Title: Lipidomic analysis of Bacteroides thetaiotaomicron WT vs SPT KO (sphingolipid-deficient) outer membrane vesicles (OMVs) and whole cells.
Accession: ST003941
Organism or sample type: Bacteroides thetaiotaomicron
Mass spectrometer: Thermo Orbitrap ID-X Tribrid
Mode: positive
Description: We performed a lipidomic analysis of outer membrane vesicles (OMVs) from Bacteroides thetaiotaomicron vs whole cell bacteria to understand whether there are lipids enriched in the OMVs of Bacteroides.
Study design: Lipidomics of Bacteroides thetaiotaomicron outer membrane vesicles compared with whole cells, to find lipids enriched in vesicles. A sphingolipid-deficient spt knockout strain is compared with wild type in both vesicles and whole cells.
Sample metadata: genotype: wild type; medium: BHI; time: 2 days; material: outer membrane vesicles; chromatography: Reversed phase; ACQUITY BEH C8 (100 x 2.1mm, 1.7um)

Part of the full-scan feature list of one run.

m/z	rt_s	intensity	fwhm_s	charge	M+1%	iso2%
392.881	473	8.8e4	12	-	-	-
428.852	473	7.9e4	12	-	-	-
334.865	473	5.2e4	13	-	-	-
562.444	473	6.2e4	8	1	37	-
298.894	473	5.5e4	16	-	-	-
474.884	474	9.8e4	12	-	-	-
484.856	474	6.6e4	12	-	-	-
495.489	474	1.0e5	4	1	33	-
504.838	474	6.6e4	11	-	-	-
470.840	475	6.1e4	12	-	-	-
360.865	475	4.9e4	12	-	-	-
662.476	476	2.0e5	4	1	36	-
449.342	477	3.1e5	3	1	33	-
503.350	477	1.2e5	3	1	39	-
900.384	478	8.8e4	4	-	-	-
936.355	478	7.5e4	5	-	-	-
928.356	478	7.4e4	4	-	-	-
902.357	478	5.8e4	5	-	-	-
691.431	478	1.6e5	4	1	37	-
922.339	478	7.0e4	5	1	41	-
861.373	478	5.3e4	5	-	-	-
1024.149	478	5.1e4	3	2	108	-
1005.175	479	6.4e4	3	2	149	-
679.539	479	5.5e4	3	-	-	-
1004.342	479	5.4e4	4	1	41	-
535.274	479	5.1e4	8	-	-	-
1030.165	479	4.9e4	2	2	112	-
756.913	479	4.8e4	5	-	-	-
748.445	479	3.4e5	6	1	38	-
818.381	479	3.0e5	4	1	35	9
770.426	479	2.4e5	5	1	45	-
824.398	479	2.4e5	5	1	42	18
709.417	479	1.9e5	3	2	76	-
832.396	479	1.9e5	4	1	45	12
792.382	479	1.6e5	4	1	40	-
1365.890	479	1.4e5	2	1	69	21
773.400	479	1.4e5	4	1	36	-
838.414	479	1.4e5	4	1	39	-
762.427	479	1.3e5	4	1	43	-
635.362	479	1.2e5	4	1	36	-
